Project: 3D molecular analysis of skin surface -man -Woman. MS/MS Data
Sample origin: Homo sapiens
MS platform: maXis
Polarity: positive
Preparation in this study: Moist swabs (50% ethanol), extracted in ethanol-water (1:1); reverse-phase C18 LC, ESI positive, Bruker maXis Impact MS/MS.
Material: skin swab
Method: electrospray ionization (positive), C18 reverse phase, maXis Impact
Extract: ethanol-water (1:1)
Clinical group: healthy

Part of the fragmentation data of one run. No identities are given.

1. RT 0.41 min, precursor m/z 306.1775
m/z (Th) | intensity
102.055 | 388
106.043 | 381
120.089 | 295
124.038 | 353
130.049 | 309
132.083 | 367
139.039 | 374
144.127 | 288
147.077 | 1000
157.003 | 281
159.952 | 309
166.036 | 403
175.071 | 921
176.122 | 302
185.229 | 317
189.016 | 353
201.125 | 266
215.040 | 381
215.233 | 302
219.004 | 273
219.133 | 906
237.062 | 381
239.960 | 324
270.153 | 317
276.946 | 345
286.142 | 273
289.163 | 503
304.143 | 281

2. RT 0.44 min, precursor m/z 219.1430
m/z (Th) | intensity
87.891 | 519
95.061 | 1000
97.068 | 396
110.072 | 264
113.967 | 462
118.074 | 396
130.071 | 509
132.100 | 396
136.923 | 321
149.020 | 547
157.033 | 405
158.059 | 302
160.050 | 575
173.126 | 387
176.118 | 792
177.124 | 490
181.050 | 453
182.125 | 472
185.013 | 302
190.131 | 613
199.064 | 415
201.006 | 368
201.122 | 405
202.125 | 349
203.125 | 443
204.094 | 330
217.096 | 424

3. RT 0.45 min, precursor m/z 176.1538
m/z (Th) | intensity
100.075 | 209
111.079 | 194
111.127 | 272
111.972 | 220
113.076 | 220
113.095 | 267
113.924 | 183
115.005 | 194
116.080 | 288
116.973 | 251
117.935 | 278
119.014 | 288
120.107 | 293
128.021 | 267
128.947 | 230
129.115 | 1000
131.010 | 278
138.121 | 340
139.074 | 194
140.113 | 257
141.066 | 246
141.097 | 257
156.034 | 278
157.999 | 293
159.078 | 544
160.133 | 183
162.144 | 262
174.115 | 241

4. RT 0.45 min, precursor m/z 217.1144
m/z (Th) | intensity
99.942 | 354
100.987 | 200
101.017 | 345
102.058 | 455
120.085 | 327
142.120 | 391
149.018 | 245
173.009 | 373
173.132 | 1000
176.118 | 446
177.008 | 318
194.089 | 500
201.043 | 336
201.125 | 409
215.142 | 391

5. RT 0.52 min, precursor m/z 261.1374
m/z (Th) | intensity
102.056 | 810
117.133 | 552
123.047 | 707
132.097 | 586
139.034 | 172
142.997 | 810
179.183 | 328
182.219 | 103
195.011 | 466
195.963 | 466
204.091 | 569
205.124 | 690
214.096 | 1000
215.984 | 707
225.146 | 534
238.086 | 724
241.139 | 828
241.160 | 483
243.131 | 672
246.118 | 604
259.018 | 586
259.072 | 707

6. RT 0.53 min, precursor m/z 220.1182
m/z (Th) | intensity
128.028 | 374
133.975 | 360
146.059 | 295
146.996 | 273
162.078 | 331
173.123 | 331
176.118 | 1000
176.907 | 324
177.954 | 58
183.096 | 309
191.922 | 353
202.972 | 115
203.026 | 302
218.112 | 288
218.177 | 338

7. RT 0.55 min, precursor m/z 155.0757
m/z (Th) | intensity
111.060 | 768
115.968 | 839
120.026 | 1000
120.930 | 786
137.030 | 625
153.058 | 786

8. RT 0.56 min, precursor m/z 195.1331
m/z (Th) | intensity
127.075 | 206
137.060 | 271
151.036 | 1000
151.102 | 318
154.091 | 448
154.984 | 365
158.959 | 374
169.154 | 346
176.074 | 533
177.113 | 411

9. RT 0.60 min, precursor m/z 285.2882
m/z (Th) | intensity
91.871 | 909
97.101 | 890
101.103 | 1000
110.072 | 782
111.121 | 963
125.101 | 800
133.087 | 890
134.097 | 763
151.070 | 890
167.148 | 963
173.098 | 890
179.105 | 854
182.055 | 745
186.130 | 763
193.115 | 909
201.195 | 836
205.204 | 782
209.194 | 890
214.040 | 854
219.092 | 873
226.073 | 836
228.969 | 745
237.156 | 763
238.227 | 782
242.036 | 818
243.232 | 763
265.071 | 981
283.130 | 818

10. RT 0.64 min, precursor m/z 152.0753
m/z (Th) | intensity
110.060 | 738
125.015 | 833
125.057 | 881
132.908 | 905
137.023 | 1000
150.113 | 786

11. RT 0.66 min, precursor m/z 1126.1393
m/z (Th) | intensity
94.861 | 318
118.065 | 287
132.081 | 341
136.051 | 442
146.054 | 248
188.070 | 380
203.054 | 264
204.068 | 333
205.098 | 1000
206.098 | 395
254.077 | 279
624.765 | 372
645.983 | 372
799.986 | 240
816.302 | 302
860.875 | 279
911.012 | 310
913.747 | 202
918.198 | 202
922.012 | 233
922.158 | 248
922.998 | 202
928.618 | 240
1001.059 | 132
1032.802 | 302
1041.500 | 101
1104.676 | 178
1123.101 | 209

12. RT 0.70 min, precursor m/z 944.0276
m/z (Th) | intensity
110.068 | 873
142.935 | 1000
205.100 | 818
205.141 | 182
205.187 | 182
243.059 | 745
377.939 | 655
448.736 | 909
459.844 | 800
460.369 | 255
509.929 | 545
528.960 | 655
534.729 | 291
632.689 | 364
633.786 | 709
644.280 | 109
684.007 | 182
688.877 | 709
696.309 | 945
720.787 | 400
728.802 | 564
736.721 | 400
765.485 | 927
802.860 | 545
852.865 | 655
935.234 | 473
935.873 | 91

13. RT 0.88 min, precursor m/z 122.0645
m/z (Th) | intensity
114.980 | 1000

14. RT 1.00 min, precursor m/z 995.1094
m/z (Th) | intensity
181.071 | 341
183.104 | 349
188.065 | 325
272.920 | 48
517.878 | 333
520.963 | 238
580.851 | 230
644.760 | 357
666.980 | 87
718.545 | 63
785.697 | 206
801.242 | 198
811.340 | 405
845.366 | 182
867.573 | 127
868.893 | 341
878.923 | 270
909.823 | 167
922.001 | 1000
923.004 | 143
923.059 | 270
923.258 | 167
926.775 | 159
933.135 | 262
933.433 | 389
947.157 | 270

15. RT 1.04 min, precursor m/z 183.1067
m/z (Th) | intensity
97.970 | 465
100.933 | 267
112.896 | 535
113.964 | 605
122.073 | 547
125.982 | 326
128.037 | 430
129.994 | 175
137.023 | 512
140.962 | 558
141.960 | 465
142.037 | 105
144.991 | 360
146.999 | 442
147.083 | 593
155.066 | 314
156.114 | 651
159.966 | 488
165.053 | 453
165.089 | 430
167.012 | 616
167.143 | 314
170.053 | 372
181.073 | 1000
181.122 | 186
181.165 | 500

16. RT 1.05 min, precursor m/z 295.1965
m/z (Th) | intensity
100.995 | 149
102.088 | 141
120.082 | 141
121.107 | 108
131.003 | 161
143.130 | 185
147.985 | 213
160.132 | 1000
174.993 | 100
229.152 | 225
231.115 | 161
235.057 | 217
237.113 | 112
237.214 | 157
256.959 | 165
257.240 | 129
259.136 | 52
277.125 | 177
277.224 | 169
285.284 | 133
291.078 | 44
293.249 | 498
295.197 | 141

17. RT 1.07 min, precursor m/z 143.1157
m/z (Th) | intensity
125.064 | 981
125.097 | 1000
125.989 | 863

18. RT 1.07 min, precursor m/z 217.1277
m/z (Th) | intensity
124.997 | 882
129.983 | 667
131.111 | 1000
159.044 | 451
170.986 | 823
173.821 | 922
175.027 | 804
194.952 | 471
195.019 | 745
195.784 | 725
212.059 | 118

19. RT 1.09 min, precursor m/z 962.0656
m/z (Th) | intensity
98.995 | 282
270.133 | 383
293.142 | 195
293.217 | 309
454.911 | 356
672.026 | 201
736.894 | 201
741.466 | 262
750.478 | 221
778.212 | 215
789.623 | 356
793.980 | 242
795.405 | 396
799.147 | 289
800.402 | 248
818.976 | 208
828.772 | 215
836.605 | 329
843.423 | 255
849.044 | 221
852.597 | 376
863.112 | 315
867.022 | 242
870.771 | 208
899.055 | 376
921.964 | 201
959.711 | 248
959.953 | 1000

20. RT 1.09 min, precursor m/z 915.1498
m/z (Th) | intensity
136.160 | 104
210.047 | 854
227.069 | 688
243.046 | 688
360.012 | 667
427.164 | 208
513.242 | 708
558.518 | 729
602.996 | 604
696.671 | 250
715.800 | 479
747.678 | 500
763.135 | 583
766.008 | 479
774.707 | 792
786.997 | 1000
800.887 | 604
816.262 | 438
818.549 | 583
824.710 | 542
848.981 | 958
860.413 | 812
884.957 | 750
899.760 | 500

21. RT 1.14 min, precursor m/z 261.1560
m/z (Th) | intensity
93.100 | 75
108.069 | 522
128.986 | 716
129.041 | 284
131.893 | 567
132.102 | 672
181.905 | 761
189.126 | 627
200.116 | 224
203.057 | 522
216.013 | 1000
216.121 | 134
221.153 | 687
226.147 | 657
227.130 | 627
229.231 | 254
234.156 | 955
237.071 | 433
241.921 | 418
244.111 | 388
259.120 | 119

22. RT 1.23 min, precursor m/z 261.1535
m/z (Th) | intensity
131.006 | 468
132.103 | 1000
133.108 | 575
133.124 | 468
142.049 | 436
169.017 | 606
213.148 | 447
214.017 | 117
222.045 | 181
226.953 | 468
242.302 | 117
243.025 | 521
244.031 | 479
244.115 | 394
245.061 | 96
246.110 | 532
247.221 | 479
259.123 | 383

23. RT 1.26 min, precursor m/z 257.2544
m/z (Th) | intensity
146.066 | 255
179.108 | 509
196.099 | 655
197.076 | 891
206.012 | 709
211.142 | 836
212.991 | 727
216.933 | 1000
236.988 | 891
237.224 | 691
239.122 | 745
240.071 | 800
247.218 | 618

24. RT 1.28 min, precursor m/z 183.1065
m/z (Th) | intensity
97.111 | 542
97.968 | 651
113.965 | 627
131.948 | 458
141.958 | 1000
142.964 | 603
143.998 | 458
145.927 | 337
159.969 | 506
162.045 | 603
168.988 | 711
181.069 | 482

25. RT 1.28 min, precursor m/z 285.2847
m/z (Th) | intensity
95.088 | 304
113.061 | 409
114.092 | 339
141.163 | 409
149.132 | 304
158.909 | 296
179.180 | 348
186.008 | 365
198.091 | 356
215.969 | 330
225.149 | 374
237.224 | 391
237.255 | 383
251.192 | 278
257.251 | 383
265.175 | 313
269.208 | 278
283.161 | 313
285.282 | 1000

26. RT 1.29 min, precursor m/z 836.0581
m/z (Th) | intensity
181.082 | 291
244.124 | 248
301.932 | 43
327.158 | 367
356.077 | 325
384.108 | 376
410.959 | 188
431.081 | 291
463.861 | 273
612.968 | 308
618.667 | 43
665.630 | 256
670.991 | 342
711.473 | 273
736.095 | 385
740.687 | 214
741.846 | 393
778.857 | 436
801.000 | 222
836.048 | 1000

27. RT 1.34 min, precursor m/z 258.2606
m/z (Th) | intensity
95.086 | 1000
120.941 | 944
126.101 | 629
132.102 | 740
136.123 | 740
142.056 | 852
143.106 | 1000
179.980 | 778
181.098 | 759
185.926 | 648
214.096 | 888
216.812 | 370
221.118 | 593
223.152 | 815
225.053 | 926
229.114 | 611
239.143 | 593
240.151 | 740
241.992 | 722
242.941 | 870
256.264 | 463

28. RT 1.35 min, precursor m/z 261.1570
m/z (Th) | intensity
106.911 | 489
107.084 | 457
117.072 | 576
121.985 | 522
132.101 | 1000
133.103 | 391
175.074 | 207
175.193 | 228
182.058 | 370
185.124 | 435
188.120 | 478
192.239 | 54
198.113 | 467
199.160 | 402
204.022 | 141
219.016 | 326
219.929 | 609
244.111 | 413
244.139 | 511

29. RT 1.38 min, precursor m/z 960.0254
m/z (Th) | intensity
174.078 | 960
378.249 | 706
381.231 | 608
567.950 | 804
602.972 | 882
603.065 | 255
618.746 | 549
636.163 | 706
636.901 | 510
735.091 | 372
736.862 | 176
744.776 | 686
745.015 | 667
766.372 | 627
783.997 | 588
788.696 | 392
832.921 | 686
841.789 | 353
861.255 | 490
876.477 | 608
883.266 | 843
895.509 | 1000
898.669 | 745
901.039 | 745
942.918 | 863
948.696 | 510
957.956 | 549

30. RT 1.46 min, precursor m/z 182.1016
m/z (Th) | intensity
97.968 | 587
107.086 | 562
109.037 | 438
113.965 | 500
124.053 | 500
125.055 | 475
138.118 | 763
140.948 | 587
141.961 | 1000
142.883 | 238
142.966 | 475
146.994 | 525
153.024 | 538
155.074 | 587
165.090 | 688

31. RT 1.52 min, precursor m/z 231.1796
m/z (Th) | intensity
90.979 | 552
115.087 | 448
116.071 | 943
128.079 | 379
132.104 | 517
135.942 | 299
144.964 | 621
148.096 | 735
151.002 | 529
158.127 | 713
161.127 | 540
169.086 | 483
175.117 | 598
181.001 | 540
183.034 | 310
183.112 | 529
185.164 | 839
185.983 | 471
189.956 | 402
192.976 | 460
199.017 | 586
208.976 | 1000
213.156 | 471
214.157 | 563
215.104 | 621
229.088 | 885
229.160 | 529
229.210 | 437

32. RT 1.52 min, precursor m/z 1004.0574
m/z (Th) | intensity
187.073 | 182
251.139 | 384
340.905 | 252
367.157 | 404
454.912 | 293
473.866 | 364
509.786 | 394
524.968 | 172
568.851 | 364
591.107 | 323
602.747 | 51
658.868 | 303
752.945 | 303
894.801 | 333
913.206 | 293
943.987 | 1000
943.995 | 950
944.993 | 364
948.567 | 121
999.694 | 232

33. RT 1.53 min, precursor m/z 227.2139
m/z (Th) | intensity
113.963 | 382
126.969 | 400
151.041 | 373
151.114 | 545
151.898 | 436
154.985 | 354
177.851 | 146
182.964 | 491
183.986 | 245
185.994 | 364
187.959 | 518
204.979 | 555
208.062 | 255
208.214 | 409
209.157 | 391
214.084 | 464
225.110 | 1000
225.158 | 327

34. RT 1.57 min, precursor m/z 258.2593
m/z (Th) | intensity
103.072 | 687
125.953 | 250
129.992 | 937
131.001 | 875
142.937 | 833
168.151 | 729
202.012 | 771
219.013 | 833
222.125 | 646
222.223 | 771
225.152 | 771
239.150 | 812
241.120 | 646
244.118 | 1000
256.264 | 208

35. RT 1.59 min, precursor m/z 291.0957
m/z (Th) | intensity
79.921 | 142
91.053 | 133
97.955 | 130
123.043 | 269
139.038 | 556
140.045 | 127
158.090 | 136
160.132 | 1000
161.136 | 311
164.987 | 151
165.059 | 272
169.053 | 148
176.936 | 151
195.133 | 151
202.111 | 184
205.092 | 136
207.061 | 236
214.944 | 169
229.114 | 127
241.250 | 142
247.109 | 127
249.079 | 142
250.027 | 136
250.965 | 160
251.956 | 181
273.072 | 139
273.210 | 224
289.214 | 148

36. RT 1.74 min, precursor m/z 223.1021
m/z (Th) | intensity
131.008 | 852
131.992 | 889
159.100 | 93
172.117 | 592
175.075 | 426
179.100 | 704
180.066 | 1000
182.988 | 648
185.102 | 630
205.016 | 556
205.161 | 704
207.053 | 759

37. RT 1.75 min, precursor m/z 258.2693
m/z (Th) | intensity
111.987 | 600
147.973 | 472
154.074 | 657
170.900 | 586
172.180 | 686
177.936 | 600
197.126 | 443
198.019 | 614
198.916 | 500
199.958 | 729
203.046 | 557
219.075 | 643
221.032 | 1000
225.125 | 472
238.145 | 572
238.778 | 786
242.095 | 600
248.748 | 71
253.165 | 200
256.268 | 700

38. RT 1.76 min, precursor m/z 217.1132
m/z (Th) | intensity
105.070 | 244
116.125 | 358
141.055 | 342
144.082 | 423
155.980 | 406
162.075 | 244
167.867 | 366
170.976 | 333
171.033 | 439
174.993 | 577
176.119 | 366
176.934 | 236
176.979 | 342
182.125 | 342
183.103 | 1000
184.102 | 285
192.993 | 374
195.053 | 276
197.182 | 260
199.099 | 325
199.983 | 260
201.108 | 471
201.139 | 236
207.121 | 358
215.020 | 366
215.067 | 333
215.087 | 228
215.119 | 382

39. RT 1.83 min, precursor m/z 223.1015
m/z (Th) | intensity
95.086 | 696
137.063 | 551
139.076 | 667
141.095 | 840
141.956 | 724
142.013 | 783
159.974 | 522
161.132 | 522
170.115 | 739
171.069 | 724
178.108 | 478
179.064 | 608
181.050 | 855
182.117 | 667
182.982 | 551
192.098 | 855
192.999 | 536
196.124 | 638
198.013 | 580
200.978 | 536
203.020 | 1000
205.084 | 594
207.013 | 768
207.058 | 507
208.099 | 565
217.232 | 913
221.026 | 667
221.076 | 522

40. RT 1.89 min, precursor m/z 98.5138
m/z (Th) | intensity
78.339 | 1000

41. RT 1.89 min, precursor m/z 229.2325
m/z (Th) | intensity
95.040 | 853
97.972 | 639
115.964 | 803
119.025 | 689
128.944 | 639
130.956 | 885
144.965 | 1000
151.040 | 951
155.982 | 754
157.987 | 557
165.092 | 869
167.072 | 705
167.146 | 672
186.016 | 295
188.970 | 672
189.008 | 754
190.967 | 689
197.006 | 672
197.109 | 656
203.009 | 656
209.010 | 541
211.067 | 525
227.097 | 131
227.133 | 672
227.163 | 443

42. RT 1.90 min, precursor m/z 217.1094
m/z (Th) | intensity
109.097 | 67
127.059 | 219
128.064 | 247
128.989 | 79
140.913 | 236
141.097 | 225
144.081 | 579
145.085 | 236
154.067 | 332
157.016 | 247
174.999 | 275
181.101 | 90
183.102 | 405
184.102 | 202
199.098 | 197
201.117 | 191
215.131 | 202
215.207 | 225
217.106 | 1000

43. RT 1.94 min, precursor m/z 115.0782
m/z (Th) | intensity
80.114 | 961
96.079 | 1000
110.972 | 635

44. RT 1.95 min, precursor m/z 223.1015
m/z (Th) | intensity
75.896 | 517
111.966 | 650
131.106 | 333
131.122 | 333
155.079 | 916
176.032 | 633
176.072 | 800
193.051 | 800
199.067 | 950
207.138 | 617
214.996 | 1000

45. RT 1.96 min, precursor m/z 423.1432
m/z (Th) | intensity
121.033 | 54
123.045 | 117
132.115 | 142
139.040 | 228
189.074 | 122
191.076 | 142
207.061 | 125
220.024 | 140
221.059 | 100
223.063 | 88
223.100 | 199
224.099 | 242
232.272 | 48
237.147 | 94
247.084 | 131
291.087 | 1000
292.090 | 211
328.971 | 137
334.149 | 103
357.212 | 68
380.222 | 120
395.130 | 125

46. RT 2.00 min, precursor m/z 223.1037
m/z (Th) | intensity
112.992 | 581
120.937 | 694
121.101 | 532
125.853 | 839
134.085 | 371
139.962 | 742
158.014 | 742
165.025 | 645
169.102 | 613
175.051 | 742
176.968 | 452
182.985 | 1000
185.116 | 549
188.825 | 678
188.994 | 661
193.076 | 694
195.005 | 371
197.076 | 484
197.106 | 581
200.088 | 806
205.036 | 549
205.096 | 581
207.101 | 678
219.039 | 678
221.076 | 742
221.118 | 532

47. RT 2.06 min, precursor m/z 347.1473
m/z (Th) | intensity
102.951 | 265
110.035 | 190
125.059 | 390
126.063 | 165
153.054 | 245
154.064 | 490
155.029 | 110
164.992 | 185
165.056 | 245
167.079 | 115
182.950 | 100
183.061 | 215
183.913 | 70
185.081 | 1000
185.116 | 120
186.097 | 205
194.048 | 190
205.056 | 185
229.098 | 165
234.062 | 95
249.008 | 165
251.101 | 225
285.268 | 115
303.187 | 225
303.828 | 305
314.038 | 200
332.180 | 250
345.207 | 185

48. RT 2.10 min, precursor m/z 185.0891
m/z (Th) | intensity
83.090 | 302
97.968 | 1000
109.064 | 616
109.097 | 407
122.031 | 674
124.080 | 512
125.061 | 500
125.093 | 430
127.038 | 767
141.954 | 442
142.122 | 395
142.966 | 105
144.991 | 674
145.929 | 372
153.056 | 558
155.038 | 570
167.110 | 488
169.086 | 81
170.089 | 349
170.159 | 628
183.058 | 581
183.104 | 174

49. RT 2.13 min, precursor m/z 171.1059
m/z (Th) | intensity
103.060 | 317
104.030 | 310
105.850 | 225
111.003 | 352
114.071 | 56
114.090 | 253
120.851 | 190
123.967 | 310
126.031 | 408
136.014 | 296
138.043 | 338
141.050 | 324
151.080 | 324
154.992 | 218
155.108 | 345
160.950 | 232
168.978 | 218
169.052 | 1000

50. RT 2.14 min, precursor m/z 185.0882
m/z (Th) | intensity
86.033 | 261
93.062 | 339
103.039 | 346
107.022 | 248
112.016 | 261
127.043 | 279
138.031 | 255
138.978 | 291
139.960 | 279
141.960 | 837
142.959 | 521
143.035 | 291
143.102 | 309
143.967 | 315
146.994 | 339
153.053 | 1000
154.055 | 437
155.128 | 309
160.975 | 273
162.055 | 315
163.116 | 297
165.096 | 394
167.107 | 261
170.056 | 255
173.882 | 273
175.035 | 376
180.999 | 267
183.063 | 285

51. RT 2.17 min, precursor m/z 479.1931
m/z (Th) | intensity
97.027 | 391
107.049 | 346
170.056 | 289
181.090 | 289
182.058 | 321
185.078 | 583
192.085 | 295
194.054 | 308
197.076 | 333
209.085 | 372
210.085 | 397
221.084 | 583
224.003 | 295
227.093 | 1000
228.101 | 321
250.896 | 365
251.101 | 365
259.072 | 301
272.950 | 404
281.099 | 372
281.139 | 295
292.976 | 346
293.098 | 461
299.113 | 583
311.111 | 500
323.142 | 295
332.053 | 321
477.569 | 404
